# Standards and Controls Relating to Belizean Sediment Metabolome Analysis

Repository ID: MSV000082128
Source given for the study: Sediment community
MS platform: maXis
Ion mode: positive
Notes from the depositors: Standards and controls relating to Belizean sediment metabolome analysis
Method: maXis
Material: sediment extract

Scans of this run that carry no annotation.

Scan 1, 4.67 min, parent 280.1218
   peak_mz  intensity
---------------------
  133.1019         72
  139.0716         64
  148.0590         68
  160.0977         76
  163.0725         35
  179.0332         66
  181.0526         49
  187.1525         39
  193.1057         35
  196.0651        847
  197.0694        144
  206.0453         53
  206.0657         60
  230.0763         41
  238.0274         47
  244.8489         45
  245.1128         37
  260.0766         49
  262.1058        125
  263.1114        117
  278.1740         68
  280.1219        999

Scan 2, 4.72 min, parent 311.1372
   peak_mz  intensity
---------------------
   80.9471        250
   88.0740        999
  130.0866        787
  139.0682        643
  147.0770        272
  148.1283        265
  163.0720        189
  197.1138        189
  228.0501        242
  232.0834        325
  246.1103        204
  267.0893        189
  274.0851        227
  282.1106        212
  291.0424        197
  292.1594        197
  293.1718        197
  293.1995        340
  308.1144        242
  309.1223        257
  309.1661        492
  309.2126        197

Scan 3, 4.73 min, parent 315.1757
   peak_mz  intensity
---------------------
   90.0783        115
  145.1003        120
  158.0781        135
  196.1736        120
  204.0976        141
  208.9641        186
  227.1260        151
  230.1825        125
  235.8876        110
  236.0049        130
  243.0579        120
  268.1207        146
  279.2138        176
  282.1075        120
  296.0920        110
  300.1461        206
  302.1834        110
  309.1130        196
  313.1247        286
  313.1571        336
  313.2527        176
  315.1744        999

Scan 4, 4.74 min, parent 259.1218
   peak_mz  intensity
---------------------
  105.0662         32
  140.0300         49
  149.0210         54
  157.0716         39
  158.0931         44
  160.9956         29
  171.0680         39
  180.0834         29
  181.0768        121
  197.1112         44
  198.0644         31
  198.9480         36
  213.0976         56
  230.1940         25
  235.0708         46
  240.8668         22
  241.1410         29
  243.0596         31
  244.1008         46
  251.0891         58
  259.1220        999

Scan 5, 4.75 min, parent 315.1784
   peak_mz  intensity
---------------------
  102.0900        198
  109.0610        159
  128.0735         78
  133.0993         73
  139.0502         67
  144.1003        187
  154.9435         70
  166.0981         89
  174.1007         95
  197.1295         73
  220.1925         73
  237.0910         87
  240.1430         75
  243.0872        193
  247.1663         70
  255.1106        131
  283.1202         95
  294.1105         78
  297.1114         81
  297.1663         89
  313.1592        126
  315.1794        999

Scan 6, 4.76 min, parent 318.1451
   peak_mz  intensity
---------------------
  102.0875        655
  127.0724        516
  139.0728        933
  144.1009        893
  157.1059        251
  159.1237        205
  160.1118        212
  204.1468        212
  232.0959        205
  239.1305        225
  255.1094        999
  266.1031        324
  271.0868        205
  295.1126        265
  299.1242        304
  310.1293        212
  310.1517        251
  311.1151        245
  312.1134        370
  316.1862        509
  316.2246        291
  318.1494        926

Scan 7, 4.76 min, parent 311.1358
   peak_mz  intensity
---------------------
   83.0443        121
   88.0731        990
   89.0832        112
  101.0608        290
  130.0853        999
  139.0701        320
  144.1027        169
  147.0419        130
  171.1451        112
  209.0451        199
  215.1797        112
  249.1050        186
  252.1206        121
  268.0966        156
  273.1335        112
  281.1063        238
  282.1128        160
  288.1189        117
  293.1923        229
  295.0841        134
  308.1366        186
  309.1278        160

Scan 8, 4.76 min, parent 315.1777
   peak_mz  intensity
---------------------
   82.9419        211
  102.0887        220
  127.0740        275
  139.0713        752
  144.1014        587
  172.1495        257
  191.0877        229
  208.9983        275
  211.0921        266
  213.0541        220
  214.1614        229
  223.0917        211
  226.0857        211
  229.1222        275
  235.1369        211
  261.1308        248
  269.1375        229
  272.1194        431
  297.1602        257
  311.1166        284
  313.1570        999
  313.1905        495

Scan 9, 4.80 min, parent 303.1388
   peak_mz  intensity
---------------------
   80.9459        136
   88.0735        999
  111.1196        168
  130.0835        483
  131.0872        125
  139.0718        516
  151.0800        147
  156.1752        157
  182.1519        239
  191.0710        136
  191.9441        152
  197.0876        152
  203.1387        130
  210.1236        125
  212.1315        250
  225.1335        125
  243.0541        152
  271.0958        130
  284.8015        185
  291.1578        141
  293.1078        195
  295.1217        717

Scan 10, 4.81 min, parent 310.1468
   peak_mz  intensity
---------------------
   88.0721        146
   99.0557         91
  101.0826        224
  102.0926        315
  103.1012        125
  107.0888        108
  127.0734        281
  130.0842        149
  139.0707        914
  140.0690         95
  144.0996        999
  147.0841        102
  159.1000         95
  159.1297        119
  247.1136        152
  267.9067        102
  273.1787        119
  275.1024        156
  294.1151        156
  295.0910        166
  295.1210        237
  310.1453        603

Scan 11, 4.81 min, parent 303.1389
   peak_mz  intensity
---------------------
   88.0727        999
  111.0901        326
  130.0848        978
  131.0965        484
  138.0591        315
  139.0707        442
  151.0728        368
  153.1043        305
  162.0607        252
  195.1103        273
  223.1023        273
  228.0855        305
  253.0166        315
  254.8710        452
  261.0573        252
  264.9650        294
  282.0010        305
  294.1130        379
  295.0918        452
  297.1293        273
  301.1501        294
  301.1754        494

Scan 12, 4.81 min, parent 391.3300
   peak_mz  intensity
---------------------
   97.0711         32
  100.0699         36
  115.0293         32
  121.1003         32
  124.0803         37
  133.0869         33
  145.0902         34
  180.1353         33
  190.1560         61
  223.0660         36
  235.1810         65
  236.1192         37
  236.1816         36
  269.0201         36
  282.1202         46
  314.2010         33
  332.2920         56
  360.2543         39
  372.3272         50
  389.2567         55
  389.3162        103
  391.3299        999

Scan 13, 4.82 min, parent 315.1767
   peak_mz  intensity
---------------------
   93.0681         82
   95.0435         68
  101.0730         56
  107.0834        114
  139.0755         56
  145.0953         51
  163.0676         51
  178.9959         51
  185.0398         56
  185.1145         65
  189.0641         60
  211.1309         56
  224.9817         51
  226.0894         51
  237.0322         80
  267.0593         82
  269.1651         56
  272.0683         63
  272.1506         60
  313.1563        380
  313.2082         97
  315.1764        999

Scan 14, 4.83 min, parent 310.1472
   peak_mz  intensity
---------------------
   88.0719        148
  101.0597        418
  117.0928        133
  119.0929        153
  139.0100        167
  139.0708        463
  144.0996        999
  149.0239        192
  197.9677        162
  208.9790        153
  211.9781        369
  231.1926        133
  247.1141        389
  258.8575        138
  263.1792        207
  291.1992        157
  293.1987        310
  294.1004        251
  295.1168        187
  308.1228        138
  308.2213        221
  310.1465        482

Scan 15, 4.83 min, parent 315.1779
   peak_mz  intensity
---------------------
  113.0617         92
  114.9169         86
  149.0585         64
  165.1590         56
  179.1129         58
  191.0565         56
  192.0946         75
  229.0506         67
  236.1604         64
  239.1313        106
  259.1952         58
  263.1631         67
  267.0949         92
  281.1761         67
  287.7176         58
  295.1107         58
  297.0932         70
  299.1302         61
  313.1094         61
  313.1604        359
  313.2719         67
  315.1766        999

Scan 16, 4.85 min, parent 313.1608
   peak_mz  intensity
---------------------
  103.0976         77
  119.0819         80
  130.0833         54
  139.0583         61
  157.1025         61
  164.0427        102
  168.0929         70
  183.9896         67
  186.0940         93
  198.1155         80
  210.9621         57
  224.1175         86
  241.0354         54
  281.1097         70
  292.0092         54
  292.1017         86
  293.1123         57
  296.6929         67
  297.1252         54
  310.1011         64
  311.1111         99
  313.1645        999

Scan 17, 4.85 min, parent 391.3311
   peak_mz  intensity
---------------------
  151.0726        121
  162.1224         43
  185.1316         65
  213.1179         41
  227.1032         56
  241.1922         40
  245.2031         40
  247.9417         48
  290.2455         41
  290.9359         53
  292.1486         49
  310.8967         41
  314.2814         53
  324.1316         56
  354.2659         49
  368.2284         40
  372.1157         51
  373.3214         89
  373.7595         46
  389.1761         56
  389.3208         88
  391.3313        999

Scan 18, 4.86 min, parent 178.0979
   peak_mz  intensity
---------------------
   97.9888        112
  100.1125         75
  112.0729         68
  118.0857         99
  136.0630         78
  136.9218         89
  142.1224        106
  149.0209         58
  150.0877         55
  151.0736         85
  158.0490         89
  158.9581        116
  161.0767         61
  165.0664        133
  166.9857         78
  175.0245         48
  178.0971        999

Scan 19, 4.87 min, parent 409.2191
   peak_mz  intensity
---------------------
  141.0376        135
  159.9222        153
  165.0860        409
  166.0874        167
  174.0952        195
  188.9809        158
  195.0978        999
  212.1254        144
  262.0052        139
  271.1434        302
  280.9808        139
  303.1092        130
  346.1606        237
  358.0841        135
  373.8187        144
  377.2018        139
  385.1222        163
  391.3354        158
  393.2531        163
  407.2079        153
  407.2704        186
  407.3253        163

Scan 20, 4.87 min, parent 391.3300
   peak_mz  intensity
---------------------
  124.1124         58
  139.1097         58
  140.9949         48
  181.1031         70
  183.0314         54
  204.1830         48
  233.1698         58
  267.1006         50
  290.9482         87
  297.2488         52
  310.2174         50
  314.2775         91
  331.2812         54
  355.2018         56
  356.0334         68
  365.1854         68
  373.1991         54
  373.3248        110
  374.3292         79
  389.2675         52
  389.3116         93
  391.3302        999

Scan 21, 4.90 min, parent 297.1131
   peak_mz  intensity
---------------------
   93.0651         86
  115.0841         86
  138.0988         86
  141.0883         86
  166.0612        530
  175.1052         99
  181.0728         90
  184.0731         99
  185.1256        111
  199.0647         95
  250.0638        103
  259.1787         99
  260.1540        127
  263.1599         95
  265.1881         95
  277.0537         95
  279.1548         95
  281.1525        107
  283.1819        111
  291.1499        123
  295.1264        115
  297.1109        999

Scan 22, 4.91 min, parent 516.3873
   peak_mz  intensity
---------------------
   80.0523         76
   89.0570         60
  124.0827         48
  133.0602         43
  133.0836        112
  151.0711         55
  177.1110        109
  261.1186         40
  319.0612         42
  356.3170         70
  357.2946         71
  397.3177        127
  398.7198         45
  414.3469        270
  415.3525         83
  455.7313         43
  456.3543         94
  479.3134         42
  480.9649         49
  499.1957         48
  499.2953         52
  516.3915        999

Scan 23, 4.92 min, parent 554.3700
   peak_mz  intensity
---------------------
   98.0942         40
  116.0668         66
  116.1045         46
  158.1158        999
  159.1193        135
  554.3670        688

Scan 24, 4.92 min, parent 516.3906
   peak_mz  intensity
---------------------
   89.0569        140
  172.1025         46
  173.0561         46
  176.1415         71
  286.2491         70
  299.0555         46
  303.2780         58
  307.1442         80
  315.1735         51
  345.3156         49
  373.0709         60
  397.3215         85
  398.3192        106
  414.3463        308
  415.3489        187
  416.3520         44
  429.8979         58
  456.3540        184
  457.3543         80
  501.2738        102
  506.2921         58
  516.3920        999

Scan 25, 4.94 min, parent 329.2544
   peak_mz  intensity
---------------------
  109.1011         37
  165.0910         36
  180.1772         37
  182.1857         57
  200.0925         42
  210.1850        961
  211.1876        125
  227.1171         38
  227.2101        565
  228.2140         89
  251.2115         45
  252.1960        181
  253.1920        117
  269.2205        999
  270.2170        653
  271.2226         73
  271.2413         54
  275.1205         38
  279.1456         43
  293.1878         48
  303.1610         53
  327.6811         38

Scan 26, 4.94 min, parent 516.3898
   peak_mz  intensity
---------------------
  111.0700         79
  130.0932         91
  135.0867         64
  145.0923         69
  155.0956         66
  171.1138         93
  181.1227         69
  194.0839         64
  257.1211         69
  299.1374         64
  355.3037        116
  389.1501         76
  397.3239        406
  414.3471        532
  415.3498        246
  456.3540        340
  456.4602         74
  457.3533        125
  458.3606         89
  503.1537         79
  513.5219         81
  516.3896        999

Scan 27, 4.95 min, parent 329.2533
   peak_mz  intensity
---------------------
  138.0968         33
  163.1501         33
  182.1903         66
  192.1723         32
  210.1472         36
  210.1849        899
  211.1867        121
  227.2104        738
  228.2154        119
  250.0876         33
  252.1939        166
  253.1951         54
  269.2203        999
  270.2174        468
  271.2107         52
  285.0395         31
  327.1513         35
  327.2588         37
  329.2542         89

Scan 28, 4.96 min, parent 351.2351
   peak_mz  intensity
---------------------
   80.9461        151
   99.1158        125
  114.0493        146
  126.0382        161
  137.1306        141
  159.0039        186
  162.1279        161
  190.9471        201
  195.0683        156
  205.0172        161
  263.1211        135
  266.0656        156
  288.1574        125
  291.2068        201
  292.2057        141
  292.2652        151
  293.1985        216
  296.7374        181
  305.1725        120
  315.1872        125
  333.2981        130
  351.2364        999

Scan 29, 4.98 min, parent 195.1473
   peak_mz  intensity
---------------------
   80.9482         60
  108.0397         70
  111.0536        368
  121.0708         98
  123.0756         92
  134.0123         89
  135.0438         79
  151.0953         73
  152.1104         67
  178.1275         54
  187.1542        120
  195.1455        999

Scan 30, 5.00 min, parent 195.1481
   peak_mz  intensity
---------------------
  111.0535        194
  126.0554         85
  131.9509         48
  132.9772         48
  133.0729         48
  135.0431         60
  135.0789         63
  150.0484         48
  163.0321         54
  165.0920         77
  172.0731        102
  179.1418         51
  195.1476        999

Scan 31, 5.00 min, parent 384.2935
   peak_mz  intensity
---------------------
  117.0894        797
  121.0990        159
  123.0883        172
  129.0879        196
  165.0869        153
  173.0926        196
  177.0546        178
  189.0948        172
  212.0156        153
  255.0625        172
  276.1427        190
  283.1168        153
  307.1532        325
  309.2259        215
  311.0445        159
  327.7288        190
  345.2483        196
  350.1349        172
  358.9710        165
  366.1656        159
  367.2690        999
  367.6676        172

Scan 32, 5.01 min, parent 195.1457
   peak_mz  intensity
---------------------
   98.0587        168
  111.0529        323
  115.9571         80
  116.0019        159
  129.0696        146
  134.9394        102
  135.1172        119
  150.0841        141
  165.0884         88
  180.1385         53
  182.0882         80
  182.9967        128
  195.1480        999

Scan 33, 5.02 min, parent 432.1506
   peak_mz  intensity
---------------------
  111.0803        318
  139.0692        134
  149.0546        159
  157.0869        244
  226.1152        179
  249.1025        184
  261.2103        134
  303.1640        144
  307.0677        189
  330.1246        139
  341.1872        134
  342.2031        134
  355.2060        164
  364.9818        164
  384.1685        139
  385.2336        159
  429.2674        244
  429.3051        686
  429.6992        139
  430.0530        154
  430.3306        800
  432.1495        999

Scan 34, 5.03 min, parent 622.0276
   peak_mz  intensity
---------------------
  143.0426         93
  158.1188         66
  176.0918         88
  213.0421         66
  249.0518         83
  285.9544         78
  289.9436        164
  298.0848         68
  311.9445         66
  335.1068         76
  367.9919         88
  369.1664         71
  373.9612         96
  405.0836         73
  429.7691         86
  437.8477         96
  461.9009         86
  539.9957        166
  619.3186        108
  620.3563         73
  620.4264         88
  622.0293        999

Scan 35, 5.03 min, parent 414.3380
   peak_mz  intensity
---------------------
   82.9474         63
  112.0770         87
  113.0913         71
  165.0831        103
  215.0733         82
  220.0791         68
  222.1072         71
  241.1961         76
  244.1459         73
  248.0868         79
  249.1857         76
  251.2111         73
  265.1620         65
  290.1320         71
  308.1608         73
  334.1361         73
  352.9947        147
  362.1691         79
  400.2831         68
  403.2203        101
  412.3226        661
  414.3377        999

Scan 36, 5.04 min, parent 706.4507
   peak_mz  intensity
---------------------
  134.0875         16
  178.0219         16
  200.1367         14
  236.1026         16
  299.0998         17
  361.0359         16
  376.9853         16
  389.1619         18
  398.3403         18
  399.3372         34
  542.0469         16
  548.7792         16
  560.4047         18
  561.3851         42
  564.6875         18
  579.1465         14
  585.1487         20
  643.2059         16
  668.2795         16
  688.9028         18
  704.4313         70
  706.4542        999

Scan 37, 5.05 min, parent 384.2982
   peak_mz  intensity
---------------------
   97.0578        483
  116.0681        435
  117.0890        870
  131.0463        677
  144.0984        999
  151.0703        612
  165.0786        403
  173.1191        709
  175.1283        596
  207.0946        435
  209.1013        516
  231.1577        628
  233.1732        500
  247.1537        435
  251.1339        483
  274.1460        564
  291.2124        419
  344.7533        741
  353.6629        467
  367.2654        951
  368.2711        548
  382.2874        741

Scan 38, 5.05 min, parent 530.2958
   peak_mz  intensity
---------------------
  125.0609         69
  130.0867        115
  143.0670        104
  158.1144         61
  167.1001         84
  183.1028        228
  192.0622         52
  197.1356         48
  206.0228         67
  227.1221         58
  277.1389         52
  294.1940         69
  306.1926         52
  323.1085         48
  367.1275         52
  392.0461         56
  466.0036         50
  477.0924         50
  491.2089         54
  527.3317         84
  527.9787         52
  530.2999        999

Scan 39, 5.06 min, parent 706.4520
   peak_mz  intensity
---------------------
  196.8639         26
  201.1189         24
  267.1481         27
  270.9701         26
  281.9904         23
  309.8139         21
  337.1573         22
  355.6582         21
  399.3137         20
  470.0647         22
  514.3381         22
  552.2960         22
  558.6598         27
  560.3480         22
  562.4343         21
  588.8331         25
  656.3240         23
  703.3066         22
  704.3805         21
  704.4314        263
  704.8151         23
  706.4488        999

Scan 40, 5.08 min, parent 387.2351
   peak_mz  intensity
---------------------
   84.0772         58
  114.9226         69
  121.0971         47
  129.0819         47
  133.0849         49
  137.0822         60
  172.1216         49
  178.1622        112
  189.1254         56
  197.1273         58
  207.0837         49
  242.0485         60
  260.1206         49
  263.9176         80
  273.1335         56
  276.1331         58
  290.9557         69
  323.1450         64
  328.2371         60
  331.0408         49
  385.2408         77
  387.2333        999

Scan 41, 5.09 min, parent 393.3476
   peak_mz  intensity
---------------------
  163.1453        115
  174.1362        127
  184.0514        111
  189.1542        115
  195.0590        111
  233.1218        119
  237.0580        160
  244.1635        123
  275.1698        123
  288.1983        131
  326.9741        147
  329.0550        115
  353.1280        111
  369.1674        143
  373.3162        323
  374.3087        213
  375.3294        131
  377.2119        111
  391.1271        127
  391.2107        160
  391.3351        549
  393.3479        999

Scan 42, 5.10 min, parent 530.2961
   peak_mz  intensity
---------------------
  121.0990         80
  123.0816         41
  137.0880         39
  143.0682        104
  150.0831         42
  165.0744         59
  167.1023         42
  175.0706         55
  183.1002        274
  187.1244         39
  215.1034         56
  242.1732         39
  309.0946         51
  315.1982         42
  328.0185         51
  345.1137         39
  364.9940         42
  367.2035         84
  368.2212         51
  396.2248         47
  469.0926         53
  530.2963        999

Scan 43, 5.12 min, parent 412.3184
   peak_mz  intensity
---------------------
   82.0714         32
   99.0415         29
  124.0759         44
  142.1246         36
  155.0949         38
  163.0713         28
  166.1236         34
  205.0127         32
  207.0343         34
  213.1541         34
  257.2275         39
  266.1631         42
  275.1317         37
  290.0608         32
  317.0800         36
  322.2281         33
  377.1603         34
  391.8895         34
  409.3328         33
  409.9203         32
  410.3028        332
  412.3182        999

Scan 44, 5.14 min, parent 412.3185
   peak_mz  intensity
---------------------
  119.0889         32
  127.0385         30
  130.0831         33
  133.0913         33
  139.0708         49
  146.0893         42
  191.1292         30
  199.1463         30
  208.1296         39
  224.1127         30
  243.1333         45
  253.1339         37
  269.1696         30
  271.1534         35
  311.0424         38
  315.0458         38
  336.1926         35
  342.2010         31
  350.1177         30
  368.2631         51
  410.3031        217
  412.3207        999

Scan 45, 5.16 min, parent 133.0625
   peak_mz  intensity
---------------------
   87.0414         83
  105.0683         83
  115.9562         72
  115.9688        117
  133.0628        999

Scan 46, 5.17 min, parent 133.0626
   peak_mz  intensity
---------------------
   81.0677         98
   86.0948         73
  103.0516         76
  106.9894         54
  133.0629        999

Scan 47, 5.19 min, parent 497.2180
   peak_mz  intensity
---------------------
  102.0894        310
  120.0847        117
  130.0863        270
  133.0624        173
  140.0775        141
  144.1018        536
  164.0421        113
  193.0911        181
  239.1176        129
  241.0891        149
  285.1589        145
  325.1285        181
  327.1120        137
  345.1384        121
  349.0646        137
  350.1248        274
  379.1231        254
  390.0989        145
  393.1314        189
  485.3325        141
  495.2997        129
  497.2180        999

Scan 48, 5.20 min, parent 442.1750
   peak_mz  intensity
---------------------
  114.0894        139
  130.0846        245
  146.0966        125
  154.0750        125
  156.0994        481
  172.1051        245
  177.0903        236
  194.1373        130
  198.0586        139
  235.1172        171
  257.1078        296
  257.1555        148
  285.1027        800
  286.1043        333
  313.0956        652
  314.1043        208
  397.6950        130
  407.1270        125
  414.1852        287
  440.0242        130
  440.2686        134
  442.1760        999

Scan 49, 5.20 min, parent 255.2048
   peak_mz  intensity
---------------------
   82.9420         98
  105.0287         98
  125.0237        110
  133.0653        269
  137.1289        122
  159.1140        126
  163.0730        253
  171.0727        135
  177.0858        106
  178.1557        249
  196.1680        999
  197.1673        147
  209.0649        102
  213.1946        135
  219.0060        114
  226.2024        118
  231.0557        102
  231.0719        122
  238.1818        669
  239.1879        179
  243.0482        147
  255.2083        461

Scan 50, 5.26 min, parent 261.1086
   peak_mz  intensity
---------------------
  161.0961         64
  178.1646         75
  185.0872         48
  192.0939         48
  197.1502         56
  198.1828         88
  206.8177         86
  211.1311         64
  216.0275         83
  218.0789         86
  218.1623         56
  221.1440         70
  232.0870         43
  234.0931         43
  239.0472         59
  241.0753         51
  250.0906         40
  255.0726         56
  257.0549         46
  261.1063        999

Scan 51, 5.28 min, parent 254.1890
   peak_mz  intensity
---------------------
  156.0958         31
  163.0784         74
  169.1105         43
  178.0766         30
  182.1022         58
  191.0844         48
  192.0863         53
  193.1007         84
  194.1059         40
  195.1021         29
  197.1321         74
  207.1159        398
  208.1185         75
  209.1285         60
  214.1758         38
  221.1360         51
  222.1395        663
  223.1429         70
  231.0612         31
  237.1644        588
  238.1685         35
  254.1896        999

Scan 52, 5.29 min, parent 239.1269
   peak_mz  intensity
---------------------
  105.0304        273
  121.0947         90
  135.0766         61
  149.0612         68
  160.0751         75
  163.0750        999
  164.0735         86
  181.1013         90
  192.1080         86
  209.1216         86
  217.0800        115
  223.1366         86
  239.1238        101

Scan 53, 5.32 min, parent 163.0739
   peak_mz  intensity
---------------------
   84.0414         62
  105.0315        527
  119.0864        296
  124.0841         38
  144.0558         57
  146.0782         43
  151.0354         38
  163.0730        999

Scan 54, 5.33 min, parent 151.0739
   peak_mz  intensity
---------------------
   79.0527        341
   80.0561         23
  107.0838        114
  108.0865         12
  123.0413         12
  133.0647         44
  151.0742        999

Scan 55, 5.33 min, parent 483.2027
   peak_mz  intensity
---------------------
   88.0738        157
  102.0899        170
  130.0842        334
  131.0886         53
  144.1006        423
  145.1029         41
  311.1174        293
  312.1223        100
  351.1499         68
  354.1225        908
  355.1259        220
  356.1306         50
  362.1252         95
  394.1546         92
  404.1415         41
  481.2233        999
  483.2042        298

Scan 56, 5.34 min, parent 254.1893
   peak_mz  intensity
---------------------
  163.0714         41
  167.0827         56
  169.1015         41
  178.0725         27
  179.0854         25
  181.0982         49
  182.1054         70
  191.0872         84
  192.0912        100
  195.1144         85
  197.1284         93
  198.1346         27
  207.1148        402
  208.1208        115
  209.1291         84
  210.1288         28
  221.1321         29
  222.1389        707
  223.1415        115
  237.1633        265
  238.1645        101
  254.1886        999

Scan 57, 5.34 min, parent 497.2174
   peak_mz  intensity
---------------------
   87.0640         32
   88.0715         28
  101.0816         33
  102.0903        195
  113.0586         26
  130.0846         88
  133.0637         62
  144.1007        699
  145.1037         42
  261.1111         34
  269.1087         40
  310.1110         31
  311.1088         49
  312.1142         29
  340.1057         34
  349.1392         33
  368.1411         34
  392.1385         44
  410.1490         77
  411.1493         27
  420.1313         36
  497.2186        999

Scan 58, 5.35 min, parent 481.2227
   peak_mz  intensity
---------------------
   87.0670         32
   88.0743         58
  101.0832         28
  102.0894        222
  130.0846         77
  144.1006        570
  145.1040         53
  268.0963         55
  310.0981         40
  311.1165        135
  319.1227         58
  351.1472        141
  352.1520         33
  354.1229        277
  355.1250         80
  362.1267         82
  363.1373         30
  394.1525        124
  395.1556         40
  404.1365         63
  436.1602         27
  481.2233        999

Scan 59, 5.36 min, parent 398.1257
   peak_mz  intensity
---------------------
  105.0292        177
  109.1022        143
  133.0617        468
  151.0765        379
  207.0291        282
  209.0463        139
  210.0971        202
  225.0442        569
  243.0532        535
  244.0613        156
  264.0363        215
  266.0674        202
  321.7842        139
  344.1809        135
  373.0698        358
  375.1132        472
  376.1070        156
  380.1251        185
  380.2386        173
  393.1221        185
  396.2056        223
  396.3275        999

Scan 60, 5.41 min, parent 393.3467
   peak_mz  intensity
---------------------
  100.0730         36
  112.0755         44
  150.1254         48
  221.1658         56
  244.1268         34
  294.2802        390
  295.2445         38
  295.2772         39
  314.2867         38
  315.2905         37
  316.2987         54
  317.3097         35
  331.0539         35
  334.3095        336
  373.1604         45
  373.3259        116
  374.3217         58
  375.3367        164
  376.3363         77
  391.2657         45
  391.3277        179
  393.3484        999

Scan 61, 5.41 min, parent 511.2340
   peak_mz  intensity
---------------------
   88.0743        142
  102.0902        191
  130.0854        285
  144.0998        473
  261.1163         95
  269.1073         65
  310.0987         70
  311.1004         59
  349.1358        145
  352.1064         62
  366.1221         59
  367.1458         89
  384.1344        123
  392.1344        226
  393.1381         96
  410.1465        128
  420.1324        189
  424.1653         66
  434.1506        135
  452.1548        120
  453.1609         64
  511.2317        999

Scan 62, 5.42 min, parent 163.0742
   peak_mz  intensity
---------------------
  105.0312        781
  106.0352        156
  107.0478        730
  117.0701        105
  119.0820        207
  129.0375         94
  135.0773        722
  136.0816         62
  163.0721        999

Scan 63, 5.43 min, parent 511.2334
   peak_mz  intensity
---------------------
   88.0735        119
  102.0897        153
  130.0850        317
  144.1018        348
  268.0932        129
  269.1071        134
  310.0957        383
  311.1053        156
  340.0997        109
  349.1317        246
  350.1260        107
  354.1202        216
  367.1476        120
  384.1333        247
  392.1399        422
  410.1494        304
  411.1548        142
  420.1347        150
  421.1427        131
  434.1523        145
  452.1581        195
  511.2350        999
